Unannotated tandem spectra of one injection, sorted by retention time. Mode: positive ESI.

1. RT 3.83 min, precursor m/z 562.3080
tall (over 40%): [263.1436]
medium (10 to 40%): [120.0865 129.1094 169.1375 171.0813 217.1373 226.1602 264.1494 326.1756 355.2195 373.2244 389.2188 536.2793]
short (up to 10%): [181.1026 197.1342 209.0954 245.1346 279.1791 303.1783 360.1897 489.2353 518.2663]

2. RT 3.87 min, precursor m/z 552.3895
tall (over 40%): [211.1487 229.1591]
medium (10 to 40%): [183.1538 230.1622]
short (up to 10%): [184.1562 212.1507 231.1628 255.1737 306.2214 308.1983 324.2314 325.2309 342.2408 421.2821 439.2922]

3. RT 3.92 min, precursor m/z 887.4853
tall (over 40%): [337.2268 365.2217 480.2833]
medium (10 to 40%): [155.0858 183.1532 211.1493 217.1339 233.1339 252.1388 261.1266 326.2074 338.2291 366.2242 481.2831 627.3514 772.4030]
short (up to 10%): [120.0846 240.1719 245.1316 268.1681 408.1951 628.3530]

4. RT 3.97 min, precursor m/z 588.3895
tall (over 40%): [211.1500 217.1385 245.1330 358.2167]
medium (10 to 40%): [120.0862 183.1552 199.1854 231.1765 246.1382 324.2321 441.3107 471.2980]
short (up to 10%): [184.1573 212.1528 218.1396 227.1801 325.2351 330.2196 340.2019 359.2184 443.3066 472.2958]

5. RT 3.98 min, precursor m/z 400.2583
tall (over 40%): [169.1138 197.1063 214.1344 311.1873]
medium (10 to 40%): [112.0946 120.0878 140.0876 155.0857 183.1600 186.1403 215.1328 217.1399 221.1142 249.1064 274.1622 295.1885 312.1889]

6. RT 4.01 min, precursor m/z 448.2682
tall (over 40%): [430.2592]
medium (10 to 40%): [112.0934 155.0874 157.1124 169.1138 183.1553 197.1082 214.1356 413.2305 431.2588 441.2236]
short (up to 10%): [118.0927 120.0868 127.0902 142.1025 154.1028 186.1427 217.1401 266.1706 294.1667 311.1905 414.2406]

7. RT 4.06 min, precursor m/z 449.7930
tall (over 40%): [430.2573]
medium (10 to 40%): [112.0916 142.1018 169.1140 183.1540 197.1076 214.1358 217.1379 413.2299 431.2606]
short (up to 10%): [154.1043 155.0874 156.0997 157.1131 215.1362 231.1750 245.1326 274.1595 294.1632 311.1891 414.2335 441.2258]

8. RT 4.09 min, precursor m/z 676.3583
tall (over 40%): [263.1431]
medium (10 to 40%): [181.1033 226.1590 264.1480 376.1735 389.2195]
short (up to 10%): [120.0884 166.0906 169.1379 201.1122 217.1369 229.1040 245.1364 326.1710 358.1638 375.1992 585.3391]

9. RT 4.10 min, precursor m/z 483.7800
tall (over 40%): [169.1382 197.1336 263.1430 296.2002 360.1929]
medium (10 to 40%): [140.0756 198.1357 264.1431 292.1322 294.1876 297.2055 310.1441 367.2719 381.2162 393.2511 395.2665 409.2103]
short (up to 10%): [170.1392 185.0957 266.1171 361.1982 396.2701]

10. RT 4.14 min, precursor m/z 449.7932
tall (over 40%): [430.2576]
medium (10 to 40%): [112.0926 169.1133 183.1547 197.1078 214.1347 413.2304 431.2597 441.2259]
short (up to 10%): [120.0865 142.1022 155.0872 157.1134 186.1409 217.1383 231.1746 294.1618 302.1544 311.1891 371.2106 414.2372 432.2609]

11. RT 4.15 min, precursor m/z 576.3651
tall (over 40%): [342.2060 390.7331 391.2349 404.7285 405.2317]
medium (10 to 40%): [127.0925 155.0870 183.1545 211.1486 231.1744 254.1586 283.1737 313.6973 317.1985 331.1953 342.7082 356.2038 393.2281 405.7351 410.2524 447.2733 467.2720]

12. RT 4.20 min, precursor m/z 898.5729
tall (over 40%): [169.1142 183.1544 197.1066 211.1485 324.2283 413.2325 441.3045 458.2517 881.5184]
medium (10 to 40%): [245.1383 302.1534 623.3599 882.5266]

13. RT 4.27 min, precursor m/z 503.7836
tall (over 40%): [183.1543 266.1187 302.1543 351.2042]
medium (10 to 40%): [185.1695 188.0754 205.0998 211.1468 238.1232 263.1433 303.1629 352.2089 379.2023 382.1436]
short (up to 10%): [159.0966 183.0815 213.1633 228.1380 229.1593 256.1497 267.1193 340.1321]

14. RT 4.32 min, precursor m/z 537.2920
tall (over 40%): [226.1597 263.1430]
medium (10 to 40%): [120.0853 129.1077 136.0813 169.1384 197.1327 217.1378 240.1408 245.1319 258.1481 326.1750 376.1758 389.2008]
short (up to 10%): [104.0572 195.1195 233.1141 241.1234 264.1488 354.1489 371.1926 390.2060]

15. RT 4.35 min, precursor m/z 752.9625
tall (over 40%): [263.1425 360.1939]
medium (10 to 40%): [361.1971]
short (up to 10%): [169.1384 183.1528 195.1186 197.1317 211.1499 264.1452 265.1495 296.1982 298.1795 308.2014 362.2015 391.2292 395.2624 409.2452 424.7458 459.2552 537.3051 638.3475 751.4316]

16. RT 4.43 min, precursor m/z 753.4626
tall (over 40%): [263.1431 360.1931]
medium (10 to 40%): [361.1984]
short (up to 10%): [169.1357 183.1539 195.1204 197.1337 211.1452 264.1484 308.2032 362.2015 638.3571]

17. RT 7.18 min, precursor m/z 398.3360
tall (over 40%): [184.1371 352.3216]
medium (10 to 40%): [138.1308 212.1302 353.3240]
short (up to 10%): [128.0749 354.3263]

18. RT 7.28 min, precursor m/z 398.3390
tall (over 40%): [352.3232]
medium (10 to 40%): [138.1320 184.1384 353.3253]
short (up to 10%): [98.0636 128.0751 166.1242 230.1358]

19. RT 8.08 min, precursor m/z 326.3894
tall (over 40%): [186.2265]
medium (10 to 40%): [187.2270]

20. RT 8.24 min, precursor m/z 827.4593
tall (over 40%): [425.2151]
medium (10 to 40%): [365.1981 426.2183]
short (up to 10%): [281.1407 366.2016 427.2172]

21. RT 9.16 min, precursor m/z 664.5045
tall (over 40%): [523.4713 524.4732]
medium (10 to 40%): [268.2681 299.2611]
short (up to 10%): [109.1065 525.4819]

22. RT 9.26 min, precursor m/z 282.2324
tall (over 40%): [134.1010]
medium (10 to 40%): [210.1325 211.1398]
short (up to 10%): [106.0689 119.0761 135.1034 169.0945 170.1013 212.1432 224.1486 225.1531]

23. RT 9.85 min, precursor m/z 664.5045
tall (over 40%): [523.4724]
medium (10 to 40%): [268.2649 299.2600 524.4770]
short (up to 10%): [225.2283 521.4630 522.4515 525.4780]

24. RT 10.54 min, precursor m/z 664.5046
tall (over 40%): [523.4722 524.4773]
medium (10 to 40%): [268.2661 299.2594]
short (up to 10%): [109.1083 123.1240 207.2142 225.2245 269.2688 521.4537 522.4597 525.4763]

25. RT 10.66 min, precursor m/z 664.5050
tall (over 40%): [523.4713]
medium (10 to 40%): [268.2667 524.4756]
short (up to 10%): [95.0904 299.2604 521.4484 525.4777]

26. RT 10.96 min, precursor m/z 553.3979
tall (over 40%): [550.6220 551.3756]

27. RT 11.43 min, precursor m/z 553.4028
tall (over 40%): [313.1830]
medium (10 to 40%): [314.1876]
short (up to 10%): [263.2029 264.2033 312.1745 315.1805 550.6230]

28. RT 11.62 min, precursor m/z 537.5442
tall (over 40%): [282.2851]
medium (10 to 40%): [281.2986 283.2875 299.3102]
short (up to 10%): [299.0644 300.3125]

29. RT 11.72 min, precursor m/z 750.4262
tall (over 40%): [709.3806 710.3823 711.3771]
medium (10 to 40%): [712.3839]
short (up to 10%): [693.3517 695.3470]

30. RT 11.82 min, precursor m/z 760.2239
tall (over 40%): [223.0692 299.0664 355.0708]
medium (10 to 40%): [225.0482 239.0986 267.0019 281.0551 285.0146 300.0653 301.0632 356.0729 357.0729 359.0300 360.0304 371.1000 415.0369 429.0904]
short (up to 10%): [167.0592 221.0896 224.0715 286.0141 341.0193]

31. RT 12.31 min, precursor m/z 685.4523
tall (over 40%): [497.2774 552.3364 553.3331]

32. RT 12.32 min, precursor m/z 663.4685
tall (over 40%): [495.2670 551.3274]
medium (10 to 40%): [383.1424 439.2058 440.2037 496.2682 552.3315 607.3921]
short (up to 10%): [327.0836 384.1489 608.3898]

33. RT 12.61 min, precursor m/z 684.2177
tall (over 40%): [355.0714 359.0296]
medium (10 to 40%): [149.0493 167.0589 221.0880 225.0481 239.0985 240.0983 281.0525 285.0133 299.0663 341.0194 342.0229 356.0740 360.0310 361.0288 418.9962 429.0903 430.0871]
short (up to 10%): [207.0346 286.0138 343.0096]

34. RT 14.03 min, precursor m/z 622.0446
tall (over 40%): [622.0439]
medium (10 to 40%): [540.0176]
short (up to 10%): [245.9451 274.9426 287.9546 289.9505 290.9409 331.9648 351.9714 352.9602 373.9741 393.9793 413.9862 415.9819 416.9692 455.9989 458.0003 476.0037 477.9996 478.9977 541.0165 558.0284]

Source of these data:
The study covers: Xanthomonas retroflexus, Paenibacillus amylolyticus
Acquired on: microTOF LC
Preparation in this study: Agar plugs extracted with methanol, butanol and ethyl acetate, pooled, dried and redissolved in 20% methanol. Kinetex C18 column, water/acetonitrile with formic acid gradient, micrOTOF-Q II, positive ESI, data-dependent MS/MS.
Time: 48 h
Medium: 50% tryptic soy agar
Extract: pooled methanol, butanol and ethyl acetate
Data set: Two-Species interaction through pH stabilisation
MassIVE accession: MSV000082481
